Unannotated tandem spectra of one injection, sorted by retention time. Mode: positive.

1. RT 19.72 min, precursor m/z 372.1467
70.066	31
86.097	6
130.050	17
131.054	8
173.061	8
201.055	90
227.035	9
242.998	2
243.065	30
267.065	2
285.076	100
336.123	20
337.107	3
354.134	10

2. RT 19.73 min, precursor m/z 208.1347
84.960	3
120.081	3
136.076	1
138.092	62
152.071	3
162.128	5
166.086	4
180.138	4
190.123	34
208.133	100

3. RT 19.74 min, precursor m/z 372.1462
70.066	25
73.048	3
86.097	4
91.058	8
116.071	4
130.050	30
131.053	10
173.060	5
201.055	94
227.035	5
243.065	33
285.076	100
336.123	16
354.133	18

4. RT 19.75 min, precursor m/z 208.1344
71.050	2
84.960	2
124.076	1
136.076	3
138.092	44
152.071	4
153.079	1
162.128	5
166.087	4
180.138	4
190.123	25
208.133	100

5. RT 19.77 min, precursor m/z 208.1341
71.050	3
98.061	1
136.076	2
138.092	36
143.997	1
152.071	4
162.128	4
166.087	4
180.138	6
190.123	24
208.133	100

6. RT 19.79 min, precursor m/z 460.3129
70.066	3
87.045	2
89.061	100
107.071	2
108.105	2
129.103	2
133.086	62
177.112	16
415.254	4
449.808	2

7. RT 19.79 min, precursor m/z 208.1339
71.050	3
84.960	1
98.061	1
120.081	1
124.076	1
136.076	1
138.092	28
152.071	4
153.079	1
162.127	3
166.087	4
180.138	6
190.123	17
208.133	100

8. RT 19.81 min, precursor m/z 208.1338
71.050	2
82.066	1
84.960	2
120.081	1
124.076	1
136.076	2
138.092	25
152.071	5
153.078	1
162.128	3
166.087	4
180.138	5
190.123	17
208.133	100

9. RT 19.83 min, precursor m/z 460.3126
70.066	2
86.097	3
87.045	4
89.061	100
107.071	2
131.069	2
133.086	76
177.112	16
247.862	2
415.254	3

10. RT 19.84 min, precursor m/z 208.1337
71.050	2
84.960	1
86.061	1
98.061	1
120.081	1
136.076	2
138.092	25
152.071	5
153.079	1
162.128	2
166.087	4
180.138	6
190.123	17
208.133	100

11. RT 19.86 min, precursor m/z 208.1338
71.050	2
84.960	1
98.061	1
120.081	1
124.076	1
136.076	1
138.092	26
152.071	4
153.079	1
162.128	3
166.087	3
180.138	6
190.123	17
208.133	100

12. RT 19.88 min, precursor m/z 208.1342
71.050	2
84.960	1
120.081	1
124.076	1
136.076	2
138.092	30
143.997	1
148.076	1
152.071	4
162.128	3
166.087	3
180.138	5
190.123	20
208.133	100

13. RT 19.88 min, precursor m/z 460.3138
89.061	100
133.086	83
177.113	18
199.179	3
204.994	3
403.241	4
405.911	3

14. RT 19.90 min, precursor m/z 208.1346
71.050	2
98.060	1
124.076	1
136.076	2
138.092	37
152.071	4
153.079	1
162.092	1
162.128	3
166.086	3
180.139	5
190.123	24
208.133	100

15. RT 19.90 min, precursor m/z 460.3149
89.061	100
106.042	6
110.061	6
129.105	5
133.086	71
144.149	5
177.113	22
234.957	5

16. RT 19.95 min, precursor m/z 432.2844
87.045	5
89.061	100
107.071	2
114.056	4
131.071	3
133.086	65
177.112	12
264.086	5

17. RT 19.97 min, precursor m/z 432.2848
87.045	3
89.061	100
114.055	13
133.086	71
177.112	14
264.087	19

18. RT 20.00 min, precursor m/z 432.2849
87.045	3
89.061	100
107.071	2
114.056	26
133.086	59
151.040	3
177.113	11
201.055	2
218.083	9
221.142	2
238.109	4
254.817	2
260.092	4
264.087	40

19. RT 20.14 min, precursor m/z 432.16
68.050	5
89.060	5
114.056	59
151.039	9
195.029	4
218.081	15
238.107	12
260.092	10
264.087	100
301.071	5
368.113	8
372.108	4
414.120	13
432.154	42

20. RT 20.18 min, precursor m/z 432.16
68.050	4
89.061	2
114.056	59
151.039	10
218.082	12
238.108	13
260.092	10
264.087	100
301.072	4
306.098	6
368.113	9
386.123	4
414.119	12

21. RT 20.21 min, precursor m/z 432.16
89.061	2
114.056	57
151.039	8
192.103	2
201.055	4
218.081	15
238.107	12
260.092	9
264.087	100
301.072	5
306.096	4
319.081	4
368.113	7
414.120	12

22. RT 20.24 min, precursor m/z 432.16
68.051	3
114.056	58
127.040	2
151.039	12
195.028	2
201.054	2
218.083	12
238.108	14
260.092	11
264.087	100
306.099	7
368.112	10
372.107	3
414.119	12

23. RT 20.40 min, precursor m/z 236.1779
177.139	41
192.065	1
194.165	12
236.176	100

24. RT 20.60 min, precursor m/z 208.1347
84.961	5
138.092	100
148.077	4
162.091	6
162.127	7
190.123	53
208.134	27

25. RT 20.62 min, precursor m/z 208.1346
84.961	4
138.092	100
162.092	6
162.128	7
190.123	50
208.133	26

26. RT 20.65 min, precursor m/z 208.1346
84.961	3
138.092	100
162.092	6
162.128	6
190.123	47
208.133	26

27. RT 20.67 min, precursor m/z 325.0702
162.947	5
184.153	5
204.012	59
205.234	5
215.917	5
222.023	22
325.069	100

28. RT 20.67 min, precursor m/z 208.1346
84.961	4
134.096	3
138.092	100
162.092	7
162.128	7
190.123	46
208.134	24

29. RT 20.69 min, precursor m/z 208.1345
84.961	3
134.096	3
138.092	100
162.092	6
162.128	7
190.123	47
208.133	23

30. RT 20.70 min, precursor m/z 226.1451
82.066	3
138.092	100
161.945	2
162.128	2
190.123	41
208.097	3
208.133	40

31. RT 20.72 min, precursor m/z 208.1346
84.961	6
136.076	2
138.092	100
162.092	5
162.128	8
190.123	49
208.133	25

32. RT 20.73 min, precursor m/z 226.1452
82.066	7
138.092	100
162.129	3
190.123	50
208.133	41

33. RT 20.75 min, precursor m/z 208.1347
84.961	5
136.076	3
138.092	100
162.128	7
190.123	48
208.133	22

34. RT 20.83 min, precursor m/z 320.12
111.009	29
174.835	7
175.076	100
243.068	7
267.066	14
303.057	7
303.088	43

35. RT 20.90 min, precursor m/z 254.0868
140.045	4
208.108	3
218.116	2
236.074	2
236.129	11
254.085	100

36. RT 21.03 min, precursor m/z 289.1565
86.097	4
109.027	3
126.075	4
144.102	25
156.102	6
158.060	7
160.076	5
175.088	5
186.056	4
195.077	16
196.080	14
201.101	7
243.150	70
289.155	100

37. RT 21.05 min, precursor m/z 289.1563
86.097	3
144.102	14
156.102	11
158.061	20
160.076	4
175.087	9
186.054	2
195.077	12
196.080	15
201.101	3
204.066	4
237.908	3
243.149	59
289.155	100

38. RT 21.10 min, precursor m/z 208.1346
84.961	6
138.092	100
143.997	4
162.128	6
190.123	47
208.133	24

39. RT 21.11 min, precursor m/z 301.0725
100.085	7
116.071	42
217.050	100
231.065	10
301.070	16

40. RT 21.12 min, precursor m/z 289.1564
86.097	3
130.066	4
144.102	17
156.102	6
158.060	18
160.076	5
175.087	9
186.055	3
195.077	3
196.080	7
204.066	2
243.149	70
245.166	3
289.155	100

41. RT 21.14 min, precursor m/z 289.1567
86.097	3
130.065	6
144.102	11
156.102	8
158.060	18
160.076	8
175.087	10
195.078	2
196.080	2
204.066	6
237.909	2
243.149	65
245.165	3
289.155	100

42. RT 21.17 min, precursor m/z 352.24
70.066	69
112.088	41
191.122	3
193.146	6
221.139	5
283.340	3
322.360	4
330.031	3
352.235	100

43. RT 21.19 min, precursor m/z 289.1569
65.920	2
86.097	4
130.065	3
144.102	11
156.102	4
158.060	20
160.076	5
175.087	4
197.008	3
237.909	3
243.149	64
289.155	100

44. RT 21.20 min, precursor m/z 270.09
185.071	38
213.066	100
224.083	3
270.088	20

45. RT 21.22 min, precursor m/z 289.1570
144.102	9
158.061	21
174.868	4
175.087	5
182.856	4
210.109	4
243.149	89
271.145	16
289.155	100

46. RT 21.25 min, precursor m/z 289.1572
53.894	4
144.102	8
158.060	7
243.149	44
246.179	6
250.996	5
271.145	38
289.155	100

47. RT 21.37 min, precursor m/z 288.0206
81.040	6
213.007	45
221.012	9
231.019	32
243.115	6
246.990	7
265.002	93
283.014	100

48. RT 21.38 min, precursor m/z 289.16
75.056	4
123.844	5
131.822	5
150.104	5
164.107	18
243.149	21
253.133	8
271.144	100
283.010	6
284.016	10

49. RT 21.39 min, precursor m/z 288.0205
70.066	3
82.989	4
84.933	4
174.838	4
211.875	4
213.008	27
221.012	9
231.018	31
239.022	4
265.002	54
283.012	100

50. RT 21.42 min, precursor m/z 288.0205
74.075	3
143.179	4
186.225	4
194.997	7
213.007	34
221.013	15
231.018	25
239.022	6
246.990	6
265.002	71
283.012	100

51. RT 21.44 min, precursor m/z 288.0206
89.115	3
148.054	3
213.008	40
221.013	17
231.017	35
239.024	4
246.991	6
265.002	65
283.012	100

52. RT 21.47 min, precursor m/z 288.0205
55.022	3
56.966	2
92.941	3
194.997	6
213.007	34
221.012	18
231.018	28
239.024	4
246.991	4
265.002	56
265.026	4
283.013	100

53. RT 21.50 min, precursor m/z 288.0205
135.910	3
213.007	27
221.012	8
231.018	33
239.023	5
265.002	71
283.013	100

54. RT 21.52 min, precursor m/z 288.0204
88.035	6
107.029	5
130.877	6
213.007	45
221.012	12
231.019	41
265.002	79
283.013	100

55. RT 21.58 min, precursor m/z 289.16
67.893	3
86.098	5
90.028	3
141.154	4
144.102	22
156.102	7
158.060	33
160.077	5
175.088	16
204.066	4
237.910	5
243.149	100
244.095	3
265.896	3

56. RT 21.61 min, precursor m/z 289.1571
86.097	5
130.066	4
144.102	15
156.102	6
158.060	29
160.076	3
175.087	7
186.056	4
243.150	95
289.155	100

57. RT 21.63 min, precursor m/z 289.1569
86.098	4
119.000	4
119.077	4
130.065	4
144.102	15
156.102	6
158.060	28
160.076	6
175.087	6
204.066	5
237.909	7
243.149	83
265.894	6
289.155	100

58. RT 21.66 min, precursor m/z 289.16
71.014	6
144.102	26
158.060	13
213.130	6
223.812	6
224.260	6
232.138	7
237.910	8
243.150	100

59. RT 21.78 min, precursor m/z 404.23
63.915	2
68.051	2
70.066	3
84.082	2
114.056	100
184.097	20
212.093	4
230.102	57
248.114	16
332.011	3
368.209	3
386.221	16
404.230	14

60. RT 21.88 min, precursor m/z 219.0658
107.050	47
111.008	4
133.065	1
154.942	5
172.953	17
177.055	2
178.000	1
182.012	4
187.004	4
190.964	9
196.009	4
219.066	100

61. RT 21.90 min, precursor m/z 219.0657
107.050	46
109.065	1
111.008	4
133.065	1
154.942	2
172.953	16
187.004	1
190.963	12
195.970	1
196.009	3
219.065	100

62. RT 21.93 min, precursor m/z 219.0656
107.050	51
111.008	4
154.942	4
172.952	21
177.054	1
182.012	1
190.964	14
195.968	1
196.010	2
219.065	100

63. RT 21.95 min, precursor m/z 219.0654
68.998	1
107.050	46
109.065	1
111.008	2
141.001	1
154.942	5
172.953	24
177.055	2
190.963	17
219.066	100

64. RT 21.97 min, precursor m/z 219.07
107.050	100
111.008	6
131.050	3
145.065	3
154.931	3
154.943	6
172.953	58
177.056	4
190.964	40
195.969	5
196.010	4

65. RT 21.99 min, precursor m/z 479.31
89.061	100
90.064	35
91.065	12
133.086	37
133.169	5
134.090	13
135.091	7
182.181	6
244.168	6

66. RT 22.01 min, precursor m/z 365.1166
69.035	100
84.045	4
112.040	4
130.050	14
162.022	4
166.032	42
168.048	6
192.048	52
203.095	11
209.075	10
219.060	5
220.043	39
236.074	16
237.069	32

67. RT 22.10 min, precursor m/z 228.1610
82.066	8
128.951	5
138.091	9
146.962	3
163.940	12
181.951	15
192.138	25
210.149	100
228.160	25

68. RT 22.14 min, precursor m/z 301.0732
83.034	4
100.002	4
111.860	5
116.071	33
158.118	10
208.845	5
217.050	100
259.060	7
283.059	6
301.073	8

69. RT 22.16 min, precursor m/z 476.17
70.066	3
86.098	4
87.045	4
89.061	100
133.086	67
144.162	2
152.038	3
177.113	13
439.868	2

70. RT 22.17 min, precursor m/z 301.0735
53.985	4
93.920	6
116.072	35
158.118	13
173.784	6
217.050	100
301.070	8

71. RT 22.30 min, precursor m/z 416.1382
93.034	16
100.013	8
114.056	40
136.040	8
151.006	7
219.066	76
224.055	11
243.066	11
261.076	14
264.087	9
370.128	100
416.136	75

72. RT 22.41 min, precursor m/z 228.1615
82.066	5
138.091	11
163.941	4
181.951	4
192.139	20
210.149	100
228.160	26

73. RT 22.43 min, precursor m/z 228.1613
82.066	5
138.092	12
163.941	3
181.951	4
192.139	17
210.149	100
228.160	24

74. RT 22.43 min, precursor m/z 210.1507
98.061	5
136.076	8
138.092	75
150.092	10
192.139	100
210.149	63

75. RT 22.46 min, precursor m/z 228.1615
82.066	6
138.092	13
163.940	5
181.951	4
192.139	18
210.149	100
228.160	24

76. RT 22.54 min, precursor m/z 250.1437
69.093	5
119.951	6
160.074	24
203.939	6
219.786	6
226.230	6
226.955	11
232.131	100
250.142	67

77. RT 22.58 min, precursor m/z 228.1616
82.066	6
128.951	3
138.092	13
163.940	5
181.951	5
192.139	17
210.149	100
228.160	25

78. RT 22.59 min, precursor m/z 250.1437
54.053	6
60.906	6
139.904	6
160.074	13
208.114	7
226.954	9
232.131	100
250.141	68

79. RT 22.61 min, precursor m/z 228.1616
82.066	6
138.092	12
163.941	6
181.951	8
192.138	20
210.149	100
228.160	27

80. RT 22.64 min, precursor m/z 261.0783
147.081	2
173.060	2
174.069	5
175.076	24
177.055	5
201.055	10
215.070	15
219.066	7
243.066	100

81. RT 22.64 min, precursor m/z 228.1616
82.066	6
138.092	12
163.940	8
181.951	9
192.139	19
210.149	100
228.160	23

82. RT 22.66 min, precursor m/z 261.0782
173.060	3
174.069	3
175.076	29
177.055	6
197.060	2
201.055	13
215.070	16
219.065	8
243.066	100

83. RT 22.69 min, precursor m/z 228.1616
82.066	5
138.091	10
146.961	2
163.940	10
181.951	10
192.139	18
210.149	100
228.160	25

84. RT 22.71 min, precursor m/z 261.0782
173.060	3
174.069	2
175.076	23
177.055	6
201.055	11
215.070	18
219.066	7
243.065	100

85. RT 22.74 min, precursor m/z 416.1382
51.911	5
63.001	5
78.964	4
82.910	5
89.014	4
93.034	18
114.055	47
186.923	5
219.065	99
224.054	7
261.076	32
370.128	100
407.304	6
416.135	78

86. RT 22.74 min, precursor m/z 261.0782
147.080	3
173.061	3
175.075	23
177.056	3
189.932	2
201.055	9
215.070	18
219.065	4
237.909	2
243.066	100

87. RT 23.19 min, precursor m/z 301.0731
70.066	17
116.071	57
116.113	16
259.061	100

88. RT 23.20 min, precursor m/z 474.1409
53.023	4
70.066	5
82.908	5
152.038	100
194.064	10
215.962	10
221.075	11
281.097	10
468.825	5

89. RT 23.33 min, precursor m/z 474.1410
53.030	4
56.906	4
83.899	4
152.038	100
192.896	5
194.064	11
195.037	5
221.076	6
281.095	19
334.343	6

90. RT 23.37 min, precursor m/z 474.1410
72.977	4
152.038	100
162.022	6
176.053	6
194.064	10
221.075	9
281.096	19
468.078	6

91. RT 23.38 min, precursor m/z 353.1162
57.054	6
69.035	11
205.932	7
267.077	29
311.065	6
329.076	7
335.139	86
353.113	100

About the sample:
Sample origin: Streptomyces coelicolor
MS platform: Diones UltiMate 3000
Preparation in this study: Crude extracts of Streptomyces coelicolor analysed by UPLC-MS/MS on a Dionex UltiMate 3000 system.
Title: Streptomyces data August 2019
